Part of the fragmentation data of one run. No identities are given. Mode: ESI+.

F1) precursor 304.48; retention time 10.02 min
mz,intensity
69.10,5
107.19,4
113.17,100
114.18,77
119.20,6
123.20,4
129.15,5
165.25,5
171.29,4
203.31,4
213.30,4
227.37,4
238.39,6
245.36,6
245.40,7
256.42,13
273.42,5
287.45,7

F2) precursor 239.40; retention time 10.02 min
mz,intensity
57.09,28
67.12,16
81.15,15
93.16,16
95.14,14
95.18,17
109.17,100
119.20,18
123.20,16
133.23,20
161.29,18
165.25,19
173.54,18
179.28,15
207.34,49
239.40,20

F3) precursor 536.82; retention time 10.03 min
mz,intensity
95.18,4
123.20,3
133.23,4
173.54,9
324.57,4
409.57,4
427.60,5
441.63,6
444.79,9
451.66,5
455.66,5
455.70,4
459.66,5
462.82,8
469.65,5
469.69,7
473.69,5
483.72,5
487.68,6
487.72,6
488.68,4
500.87,5
501.71,8
501.75,10
502.75,6
505.71,5
518.90,24
519.74,11
519.78,8
519.90,7
520.74,4
520.78,4
536.75,8
536.78,5
536.89,8
536.93,100

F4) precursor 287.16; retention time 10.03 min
mz,intensity
57.13,9
69.10,8
86.15,15
95.18,7
111.15,9
113.17,100
167.31,17
181.34,13
209.36,12
237.38,32
245.51,8
255.41,54
268.53,25
269.53,44
287.45,11
287.56,19

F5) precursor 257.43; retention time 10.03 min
mz,intensity
57.09,24
95.14,15
95.18,10
107.19,17
109.17,54
113.17,19
119.20,11
123.20,9
133.23,10
147.26,12
151.26,11
161.29,21
179.32,18
207.34,56
225.37,100
239.40,12

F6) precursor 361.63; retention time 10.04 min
mz,intensity
69.14,29
81.15,28
95.18,44
97.20,33
109.21,23
119.20,20
129.15,16
133.23,23
147.26,21
203.31,24
217.41,29
235.44,26
299.55,100
301.44,24
301.48,21
361.52,31
361.56,37

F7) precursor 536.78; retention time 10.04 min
mz,intensity
149.24,5
189.28,5
259.39,5
385.55,5
409.57,6
427.60,6
441.63,5
441.66,5
444.79,5
451.66,6
455.62,6
455.69,4
459.66,7
469.65,5
473.69,6
473.72,4
483.72,7
487.68,13
487.72,9
488.68,4
488.72,5
500.87,5
501.71,10
501.75,12
501.78,7
502.75,6
505.71,6
518.90,21
519.74,12
519.77,12
519.90,7
520.74,6
536.75,5
536.85,5
536.89,10
536.93,100

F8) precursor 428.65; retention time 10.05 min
mz,intensity
181.30,100
273.42,26
287.41,28
301.44,43
315.47,27
319.47,41
329.46,27
333.50,49
347.49,43
351.53,37
361.52,54
361.56,27
379.51,28
379.55,91
393.58,56
411.61,51

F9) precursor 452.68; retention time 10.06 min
mz,intensity
297.44,27
325.47,28
329.50,27
343.49,41
357.52,55
361.52,30
371.52,36
375.55,48
385.55,58
389.58,34
403.57,100
403.61,31
417.60,81
417.64,39
421.60,32
435.63,97
435.67,39
452.68,66

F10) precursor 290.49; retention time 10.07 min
mz,intensity
95.18,6
97.16,6
121.22,8
125.18,5
135.25,7
139.25,21
145.24,11
163.27,29
167.27,22
181.30,10
191.30,24
195.33,10
209.32,55
227.35,100
241.38,57
290.58,28

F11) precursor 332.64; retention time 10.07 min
mz,intensity
70.13,3
88.16,8
101.16,1
102.19,5
149.21,1
255.39,1
270.55,44
271.55,6
273.42,2
301.44,1
314.62,3
315.47,1
332.65,100

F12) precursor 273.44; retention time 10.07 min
mz,intensity
69.10,3
81.15,10
95.18,13
97.16,16
115.15,2
121.22,19
125.18,12
135.25,12
139.25,49
145.25,22
163.27,53
167.27,41
181.30,17
191.30,41
195.33,11
209.32,91
227.35,100
241.38,16

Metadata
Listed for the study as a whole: Synechococcus, environmental samples
Instrument: Orbitrap ID-X
Method: Orbitrap ID-X, positive mode, MS2
Extract: PPL solid-phase extraction
Title: DOM Interlab-LCMS 2021 - lab13
Accession: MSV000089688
